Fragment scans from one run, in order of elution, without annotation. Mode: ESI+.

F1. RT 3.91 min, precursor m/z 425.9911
148.9901(75);
161.0281(56);
178.0114(86);
189.0733(95);
194.9890(49);
211.0276(47);
211.0895(92);
220.9160(75);
226.0842(51);
228.0576(61);
243.0352(59);
248.7433(37);
251.0652(92);
253.0717(39);
254.1208(71);
256.8343(27);
265.1002(59);
274.9769(68);
286.1004(88);
326.0843(73);
337.1855(51);
340.6590(100);
351.8468(22);
354.3600(76);
366.8886(58);
369.9868(76);
373.8250(8);
387.6771(68);
390.8774(27);
399.7292(19);
407.1728(42);
419.4078(66);
423.2398(56)

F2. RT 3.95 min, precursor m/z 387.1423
165.0492(4);
178.1199(24);
179.1277(4);
183.1463(3);
205.1299(100);
206.0726(3);
206.1304(12);
223.1388(3)

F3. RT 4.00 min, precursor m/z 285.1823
143.0835(66);
149.0219(38);
156.9803(31);
168.0356(47);
205.1284(100);
234.9591(35)

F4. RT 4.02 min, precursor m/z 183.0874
100.0748(97);
100.9347(97);
141.7203(28);
164.6908(14);
164.9054(100)

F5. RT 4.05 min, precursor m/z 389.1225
147.0387(56);
149.0267(49);
178.8916(30);
188.9503(56);
189.0543(16);
190.9280(54);
205.0770(43);
205.1319(100);
219.1007(46);
229.0749(40);
233.8164(5);
234.8981(48);
237.0259(32);
302.6989(32);
346.9068(5);
359.3985(59);
387.2308(47)

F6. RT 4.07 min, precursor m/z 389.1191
101.9490(24);
150.0269(90);
195.0558(100);
205.1196(76);
205.1567(25);
210.1527(73);
247.2672(10);
248.1349(100);
264.9092(63);
267.8425(73);
267.9597(84);
296.8579(78);
327.0376(53);
331.1790(71)

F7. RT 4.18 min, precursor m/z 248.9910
101.9490(34);
111.0499(34);
115.0525(27);
117.0238(43);
128.0589(75);
132.8896(47);
139.0532(34);
144.9992(34);
145.9955(41);
151.0379(42);
153.0182(33);
159.0292(32);
160.9954(42);
162.0667(61);
164.1012(36);
164.9743(31);
165.2096(29);
170.9609(41);
174.0244(47);
174.9920(41);
176.0652(42);
178.0779(35);
181.0168(47);
182.9337(54);
184.0067(34);
190.0645(100);
190.0846(46);
190.1038(39);
191.0655(36);
192.0820(36);
193.0625(32);
193.0901(43);
203.9953(37);
209.0347(42);
217.0404(28);
227.0224(41)

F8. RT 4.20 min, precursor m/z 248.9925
116.0656(33);
117.0196(23);
121.9491(22);
123.0438(20);
128.9276(31);
135.8891(35);
139.0604(31);
140.0573(25);
144.0948(21);
147.0340(28);
147.9912(5);
149.1095(29);
151.0136(31);
155.9746(24);
157.0278(21);
161.0597(55);
162.0174(23);
162.0655(28);
163.0069(61);
163.8312(35);
169.0667(19);
180.9312(27);
185.0071(24);
190.0583(100);
191.0547(13);
192.0794(25);
194.9838(7);
197.0318(30);
199.0203(35);
203.0698(33);
209.0125(39);
209.0491(31);
219.0832(37);
232.1124(28);
238.8097(33);
247.0954(28)

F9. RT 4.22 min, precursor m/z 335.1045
109.0988(11);
121.0255(7);
133.0272(12);
135.0529(8);
138.0367(12);
140.9136(7);
147.0170(10);
149.0247(49);
150.0295(7);
151.0038(13);
151.0357(8);
153.0528(11);
163.0399(10);
163.1162(10);
176.0046(7);
177.0201(43);
178.0143(7);
179.0359(12);
181.0503(13);
187.1165(12);
188.9286(9);
190.0683(10);
191.0767(10);
193.0555(23);
194.0234(10);
195.0588(7);
209.0442(100);
211.0447(14);
219.0361(18);
220.0417(16);
231.0645(9);
237.0324(10);
245.0816(9);
255.0739(7);
260.9240(8);
322.2364(8)

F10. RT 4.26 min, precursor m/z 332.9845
95.0156(11);
107.0101(13);
118.9630(13);
119.0176(11);
121.0254(10);
122.0347(11);
131.0879(9);
132.9310(9);
138.0288(18);
139.0394(12);
144.1354(10);
149.0220(67);
150.0360(9);
151.0416(22);
152.0474(10);
153.8145(11);
154.1356(12);
165.0587(15);
177.0191(35);
178.0196(15);
179.0385(9);
181.0484(30);
190.0572(12);
191.0683(11);
193.0478(27);
194.0538(11);
203.0750(13);
209.0456(100);
210.0443(15);
211.0451(10);
211.0637(10);
219.0255(24);
220.0415(11);
231.0613(9);
241.9972(12);
301.0771(9)

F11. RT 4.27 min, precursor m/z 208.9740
95.0160(31);
98.9807(28);
105.9996(45);
110.0392(31);
119.0086(28);
125.0565(31);
138.0272(42);
141.0222(46);
149.0230(100);
150.0367(28);
151.0403(50);
153.0527(32);
179.0327(31);
182.0465(28);
192.8938(35);
194.9086(25)

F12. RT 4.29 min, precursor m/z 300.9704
145.0951(21);
149.0583(24);
153.0165(100);
155.0462(12);
155.0858(23);
166.9486(15);
172.0765(11);
173.1250(22);
209.0578(18);
209.9941(22);
221.1352(19);
222.8224(24);
234.0173(25);
244.9381(21);
250.9677(16);
287.0103(21)

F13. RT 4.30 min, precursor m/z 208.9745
95.0105(40);
104.9530(19);
105.0366(21);
106.0006(23);
108.0189(27);
108.1495(24);
109.0310(6);
109.0497(21);
115.9843(21);
119.0150(31);
121.0297(31);
122.0390(24);
123.0426(24);
128.9884(7);
132.0260(23);
138.0341(49);
138.9663(18);
140.9512(27);
145.1022(29);
149.0241(100);
151.0391(21);
166.0246(25);
166.9536(24);
167.0308(11);
168.9164(26);
177.0193(25);
179.0352(22);
181.0476(21)

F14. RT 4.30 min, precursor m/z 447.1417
107.9675(64);
151.9715(74);
162.9749(10);
224.9844(76);
256.9780(22);
262.7239(50);
263.0175(64);
272.8672(10);
273.9515(58);
274.9902(100);
286.1476(54);
293.1455(74);
294.9850(60);
333.9081(54);
337.0504(74);
339.8882(42);
349.0637(60);
370.0061(52);
402.7053(10);
417.1570(66);
418.9272(62);
445.2910(80);
445.3265(30)

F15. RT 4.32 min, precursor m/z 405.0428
133.0502(21);
144.0278(19);
160.0632(27);
160.0875(18);
173.0810(18);
216.0474(20);
232.1212(19);
254.8734(17);
260.0435(23);
261.0436(31);
261.0665(17);
264.1452(18);
271.0669(23);
285.0633(47);
286.0736(37);
287.0710(19);
301.0954(100);
303.0884(22);
313.0818(17);
319.1046(25);
321.8430(17);
327.1099(25);
330.0988(17);
343.1437(19);
345.1247(94);
346.1222(18);
347.1280(26);
348.0381(17);
348.1071(17);
356.1344(25);
362.1503(17);
363.1331(86);
364.1275(18);
365.1324(32);
387.1757(55);
389.1618(17)

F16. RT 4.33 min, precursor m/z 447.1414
170.8958(80);
183.0279(98);
202.0187(98);
204.9172(53);
254.8670(87);
271.6964(91);
274.1728(82);
274.8879(100);
277.0999(93);
288.1746(82);
307.0251(93);
330.9797(64);
339.9946(91);
341.2361(49);
343.0474(62);
352.8145(78);
359.0625(69);
359.1153(56);
377.7450(64);
402.9990(71);
428.3200(69)

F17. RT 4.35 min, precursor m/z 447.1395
149.9757(60);
173.0177(97);
227.1240(67);
249.9129(75);
260.9463(55);
261.7603(8);
264.1938(87);
283.0453(50);
288.8982(85);
289.8444(8);
325.3661(22);
349.0936(75);
352.6838(68);
369.0880(73);
400.1315(100);
417.2426(70);
439.9519(8)

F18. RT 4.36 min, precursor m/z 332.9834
95.0078(4);
106.0042(8);
113.9439(4);
119.0194(5);
119.0455(3);
120.0159(4);
123.0441(4);
125.0589(4);
133.0238(8);
133.9955(4);
135.0468(8);
138.0280(7);
140.9276(4);
146.8118(4);
149.0232(31);
151.0379(11);
152.0413(4);
153.0650(4);
154.8851(3);
157.0126(5);
157.9067(5);
161.0214(8);
166.0201(7);
177.0191(13);
179.0296(7);
181.0485(11);
181.9847(3);
183.0818(3);
188.0567(4);
193.0508(17);
194.0495(4);
195.0255(4);
209.0445(100);
210.0457(9);
219.0297(7);
220.0208(4)

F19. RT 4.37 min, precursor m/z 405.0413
106.0672(41);
151.0404(32);
175.0861(52);
196.9228(39);
203.0584(34);
219.0360(33);
220.0563(38);
224.0899(31);
226.0277(40);
237.0873(32);
240.9736(39);
255.0739(50);
262.1245(33);
265.1103(33);
273.1684(34);
274.0771(34);
276.7922(41);
285.0581(89);
286.0705(40);
295.0469(32);
301.0944(37);
302.0656(30);
302.1087(55);
303.0902(43);
303.9815(42);
304.0960(41);
313.1234(38);
345.1241(33);
346.1142(42);
347.1207(32);
347.1554(31);
363.1310(100);
364.1419(69);
365.1240(39);
387.1736(39);
388.1676(33)

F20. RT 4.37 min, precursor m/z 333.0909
95.0175(6);
95.0466(7);
106.0406(6);
108.8545(6);
110.0393(5);
115.0557(6);
117.0335(6);
131.8479(6);
133.0306(6);
137.0236(6);
149.0224(45);
151.0389(16);
158.9241(6);
161.0157(9);
163.0423(6);
164.1013(8);
165.0526(7);
165.0792(6);
166.0258(11);
166.1704(6);
176.9669(5);
177.0175(27);
178.0251(7);
179.0373(7);
181.0510(25);
193.0476(26);
194.0511(6);
195.0296(11);
195.0616(6);
198.9922(8);
209.0443(100);
210.0476(24);
216.0389(6);
219.0301(15);
238.9880(6);
331.1575(6)

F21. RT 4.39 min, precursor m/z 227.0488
94.9846(43);
97.0087(69);
106.0018(47);
108.0215(100);
117.0110(54);
123.0455(98);
127.0342(45);
131.0220(57);
132.0194(47);
133.0253(66);
135.0289(57);
135.0451(88);
145.0067(45);
151.0393(74);
151.9764(46);
153.0160(42);
153.0382(46);
155.0514(47);
161.0234(55);
163.0070(43);
164.9823(42);
166.0680(42);
173.0232(44);
174.0273(49);
176.0047(43);
176.9839(55);
177.9030(43);
181.0228(61);
181.0519(73);
185.0168(44);
188.0189(45);
192.0023(61);
204.0326(42);
209.0475(49);
217.0415(43);
223.9978(44)

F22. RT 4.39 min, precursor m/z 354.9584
98.9730(17);
107.0782(16);
119.9072(14);
135.0435(16);
137.0191(15);
145.0330(15);
146.0328(24);
147.0389(31);
149.0245(19);
150.0313(24);
152.0378(14);
163.0324(14);
164.0115(25);
165.0176(43);
167.7908(16);
172.1212(14);
177.9428(15);
179.0362(36);
181.0412(17);
189.0224(18);
191.0383(31);
192.0354(15);
208.0435(21);
210.0434(15);
227.0254(16);
253.0090(17);
253.0524(22);
253.0743(19);
274.9875(14);
275.0799(15);
282.0589(20);
293.9577(16);
310.0475(51);
337.0361(18);
338.0412(56);
353.0648(100)

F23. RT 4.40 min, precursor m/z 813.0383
106.9465(18);
107.9739(11);
158.1196(12);
173.0258(13);
174.0930(14);
196.0777(9);
199.1159(18);
289.0746(17);
304.2873(12);
307.1827(13);
307.9645(14);
351.9597(12);
355.0243(12);
360.8834(10);
363.9372(15);
367.0192(11);
376.8412(16);
399.0461(13);
407.1604(100);
408.1669(26);
409.1843(14);
411.1190(16);
424.3102(15);
487.1372(10);
487.7172(14);
535.0200(11);
535.5772(18);
545.9954(10);
563.9192(14);
584.9257(9);
601.0538(11);
601.9919(13);
606.9634(11);
619.0756(9);
629.7383(11);
657.1049(13)

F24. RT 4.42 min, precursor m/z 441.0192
97.8988(35);
106.0653(27);
183.0283(44);
203.0728(37);
207.0343(29);
216.7653(10);
231.0543(100);
242.0719(16);
243.0793(23);
248.0883(40);
249.0736(57);
292.0193(46);
297.0334(32);
302.2009(28);
303.0249(40);
305.0690(40);
307.1234(26);
308.9083(44);
349.0087(22);
353.0695(46)

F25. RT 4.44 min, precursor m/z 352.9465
118.0424(21);
119.0469(12);
134.0332(15);
135.0449(29);
136.0157(20);
146.0369(100);
147.0385(23);
148.0100(13);
149.0229(29);
150.0337(11);
151.0394(26);
163.0374(10);
164.0098(28);
164.0490(14);
165.0179(86);
173.0179(12);
177.0170(21);
178.0264(97);
179.0314(99);
180.0374(19);
191.0329(11);
192.0465(11);
193.0112(27);
208.0365(23);
214.0311(12);
237.0551(10);
253.0484(13);
254.0621(10);
281.0483(15);
282.0486(23);
294.0516(13);
309.0780(11);
310.0450(39);
337.0350(27);
338.0416(87);
339.0385(20)

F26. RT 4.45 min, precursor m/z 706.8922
107.9677(15);
151.9665(20);
164.0428(16);
175.0316(18);
179.0302(14);
180.0350(14);
192.0408(14);
201.0838(9);
227.0283(15);
308.0727(15);
310.0706(12);
310.9970(11);
313.0531(15);
333.0945(15);
335.0152(13);
338.0435(14);
339.0583(16);
340.0575(12);
350.0019(14);
353.0618(100);
353.1591(14);
354.0664(29);
354.1284(10);
354.3344(11);
355.0810(56);
356.0731(22);
357.0332(10);
365.0237(11);
397.8501(10);
411.4013(13);
440.9006(11);
461.0644(13);
483.0996(13);
534.9599(13);
539.0508(10);
704.5250(15)

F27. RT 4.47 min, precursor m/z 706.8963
120.0008(15);
138.9383(15);
142.0570(11);
155.8403(12);
173.0256(15);
179.0329(25);
192.0420(15);
195.0032(16);
205.0457(18);
209.0003(12);
209.0780(13);
225.0413(14);
227.0222(12);
229.9796(13);
276.7392(12);
300.1558(15);
305.9835(12);
308.9044(12);
310.0598(19);
338.0420(13);
339.0525(11);
353.0645(100);
353.1327(17);
354.0692(49);
354.9752(14);
355.0782(19);
356.0822(11);
357.0932(15);
373.0870(14);
375.0386(12);
378.9687(12);
393.0609(15);
437.1306(15);
451.5156(14);
503.0565(14);
576.0779(14)

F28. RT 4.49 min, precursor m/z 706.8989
103.8631(10);
107.9677(11);
147.0485(11);
173.0310(9);
179.0382(9);
186.9668(12);
193.0903(9);
210.0549(14);
215.0252(9);
231.0313(9);
232.0246(9);
311.0562(10);
323.1231(12);
325.0149(9);
335.0954(10);
338.0442(12);
352.9534(12);
353.0207(10);
353.0669(100);
353.2900(11);
354.0685(37);
355.0764(52);
356.2327(10);
377.0690(9);
390.0366(15);
398.0447(9);
415.4400(9);
415.9838(10);
456.0227(9);
483.9531(10);
512.0153(9);
518.0497(10);
521.5709(10);
546.4929(9);
561.1857(9);
590.8417(9)

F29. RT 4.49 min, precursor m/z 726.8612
144.8652(39);
169.0176(32);
180.8189(28);
195.0144(46);
196.0079(39);
225.0465(25);
229.9616(40);
233.0626(34);
233.9750(33);
235.1546(35);
236.0344(32);
262.8921(25);
288.1514(39);
300.0319(29);
321.3761(41);
332.9493(45);
335.2010(43);
338.9428(54);
340.0209(56);
341.2000(29);
355.9886(40);
359.0368(41);
364.0662(32);
373.0758(29);
373.2027(35);
375.0486(100);
376.0421(28);
393.0366(52);
394.1431(38);
480.2256(36);
489.1377(25);
586.0331(41);
626.0326(42);
646.3023(37);
723.3875(35);
724.3996(37)

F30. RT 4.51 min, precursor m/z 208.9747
95.0112(37);
96.0329(15);
105.0376(21);
106.0043(38);
106.0344(15);
107.8869(11);
108.0161(15);
109.0269(14);
109.1329(13);
110.0371(26);
119.0173(11);
121.0307(24);
122.0368(22);
123.0060(29);
125.0632(9);
133.0270(11);
137.0189(10);
137.0492(10);
138.0313(23);
142.0285(11);
144.9417(12);
147.8095(12);
149.0216(100);
150.0289(24);
151.0384(32);
166.0240(14);
167.0240(16);
177.0181(26);
179.0325(10);
181.0492(43)

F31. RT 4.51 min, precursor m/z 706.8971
151.0110(13);
169.0018(9);
169.0303(11);
173.0186(21);
179.0366(9);
185.0133(8);
191.0352(10);
197.1993(8);
204.0237(9);
209.0467(9);
215.0382(14);
227.0251(9);
261.0299(10);
273.0893(9);
307.0252(9);
311.1892(9);
318.8119(10);
323.0118(10);
338.0456(8);
353.0649(45);
353.2335(8);
354.0656(10);
355.0799(100);
356.0784(20);
357.0868(14);
362.9880(8);
372.0304(10);
373.0907(18);
373.1791(9);
374.0755(8);
374.2025(10);
375.0261(9);
376.8831(10);
472.9776(11);
625.1407(8);
665.5174(9)

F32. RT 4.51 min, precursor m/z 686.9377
111.1044(5);
119.1128(4);
149.0230(8);
151.0406(11);
161.0202(4);
163.0398(4);
173.0218(19);
177.0157(7);
183.0549(4);
190.0198(4);
193.0477(17);
194.0544(6);
209.0440(100);
209.0894(4);
210.0477(23);
215.0263(7);
219.0340(7);
221.0375(7);
231.0278(15);
283.0353(4);
301.0724(6);
317.0765(4);
317.1049(4);
322.9439(5);
324.1181(4);
333.0993(7);
334.0924(7);
343.0734(4);
353.0657(6);
355.0772(95);
356.0811(20);
357.0800(7);
358.0979(4);
364.0354(5);
376.0470(4);
549.0869(4)

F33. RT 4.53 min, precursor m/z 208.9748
95.0139(21);
95.0480(21);
105.0333(15);
106.0046(48);
108.0203(15);
109.0310(9);
110.0385(9);
116.9981(9);
119.0143(12);
119.0433(9);
120.0486(9);
121.0262(9);
122.0381(13);
123.0074(12);
123.0449(18);
123.9328(11);
125.0597(9);
132.9952(10);
134.8747(9);
137.0245(9);
138.0314(46);
141.0529(9);
149.0242(100);
150.0270(20);
151.0406(31);
152.0424(15);
156.0583(10);
161.1519(10);
166.0267(20);
167.0291(14);
172.0060(9);
177.0200(25);
179.0354(21);
181.0464(26);
182.0530(10);
195.0211(10)

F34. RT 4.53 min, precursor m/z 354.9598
102.0464(12);
102.0937(11);
107.0760(11);
118.0415(13);
134.0348(12);
135.0443(16);
137.0212(25);
146.0357(41);
149.0232(14);
150.0378(15);
151.0378(13);
153.9897(12);
154.0638(11);
161.0284(11);
162.0315(16);
164.0453(19);
165.0157(51);
177.0154(38);
178.0271(72);
179.0330(84);
181.0246(14);
181.0315(13);
193.0196(17);
208.0373(13);
209.0473(17);
235.2214(11);
254.0780(11);
256.9684(16);
265.0498(17);
282.0519(11);
310.0450(97);
311.0478(29);
337.0320(21);
338.0398(100);
339.0429(24);
353.0657(79)

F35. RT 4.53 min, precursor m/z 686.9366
107.0492(4);
147.9789(3);
151.0401(15);
169.0540(3);
173.0200(12);
174.0277(3);
181.9981(4);
185.9230(3);
193.0511(3);
209.0449(100);
210.0450(9);
215.0365(3);
237.0380(3);
272.9577(3);
339.0060(5);
353.0629(5);
354.3152(3);
355.0766(42);
355.2562(3);
356.0825(10);
373.0903(5);
395.2021(3)

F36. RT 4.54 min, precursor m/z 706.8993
113.9142(6);
125.0520(6);
129.0947(7);
151.0329(11);
170.0277(8);
173.0175(15);
181.1613(8);
192.0378(10);
195.0011(10);
196.0075(6);
200.2067(9);
209.0424(10);
210.9999(7);
213.0158(8);
227.0400(6);
241.1557(7);
255.1277(7);
256.0440(7);
259.1746(7);
310.0701(7);
323.0225(11);
337.0396(7);
338.0369(18);
352.2129(9);
353.0652(68);
354.0732(17);
354.9336(7);
355.0768(100);
356.0728(11);
371.0468(13);
375.0422(22);
376.0542(7);
378.0855(7);
393.0606(22);
467.0919(6);
521.5701(10)

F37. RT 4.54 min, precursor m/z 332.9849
133.0287(6);
149.0229(38);
151.0390(23);
165.0569(3);
166.0277(4);
177.0175(15);
179.0347(7);
181.0479(12);
193.0480(6);
195.0266(4);
209.0446(100);
210.0483(10);
219.0289(9)

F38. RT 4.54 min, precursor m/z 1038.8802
173.0207(16);
191.0269(4);
195.0086(4);
231.0287(5);
236.1686(4);
279.7600(4);
281.0131(4);
293.1421(4);
294.1755(4);
326.1312(4);
337.0695(5);
345.0372(4);
355.0778(100);
356.0856(13);
358.1430(4);
375.0488(16);
377.0580(5);
393.0555(5);
432.9996(4);
434.7657(6);
460.0148(4);
488.9697(4);
510.0844(4);
514.1965(4);
515.0815(4);
529.0007(5);
543.0651(4);
558.0634(5);
576.5552(4);
579.0764(4);
616.2352(4);
625.0858(4);
700.5464(4);
707.1414(5);
711.1004(4);
1006.1158(4)

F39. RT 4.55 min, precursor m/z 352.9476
102.0476(7);
118.0422(9);
121.0278(7);
134.0361(8);
135.0438(13);
136.0150(8);
137.0236(8);
146.0367(62);
149.0248(5);
150.0308(7);
151.0400(21);
162.0306(8);
164.0096(27);
165.0180(44);
177.0173(12);
178.0261(92);
179.0336(100);
180.0355(10);
189.0197(9);
191.0334(12);
192.0415(12);
193.0123(20);
208.0378(16);
237.0552(6);
253.0496(12);
265.0437(6);
281.0420(15);
282.0517(11);
294.0511(7);
309.0366(6);
309.0749(10);
310.0459(40);
311.0536(9);
337.0350(16);
338.0410(80);
339.0453(19)

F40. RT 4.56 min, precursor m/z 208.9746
95.0141(42);
95.0525(25);
99.9893(31);
100.9408(36);
105.0383(32);
106.0049(65);
106.0202(35);
106.0468(30);
108.0238(33);
113.0366(44);
121.0259(25);
122.0348(29);
123.0427(67);
124.8853(34);
125.0589(23);
131.0880(47);
138.0262(50);
148.0760(38);
149.0228(100);
150.0247(25);
151.0363(39);
166.0281(47);
177.0121(38);
179.0288(24);
181.0545(33);
193.9071(4);
196.0247(31)

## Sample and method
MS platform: maXis
This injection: run type: standard; method: Bruker maXis qTOF, positive ESI, C18 reversed phase LC-MS/MS; material: natural product library compound MLS001048954
Dataset: NIH Natural Products Library
Accession: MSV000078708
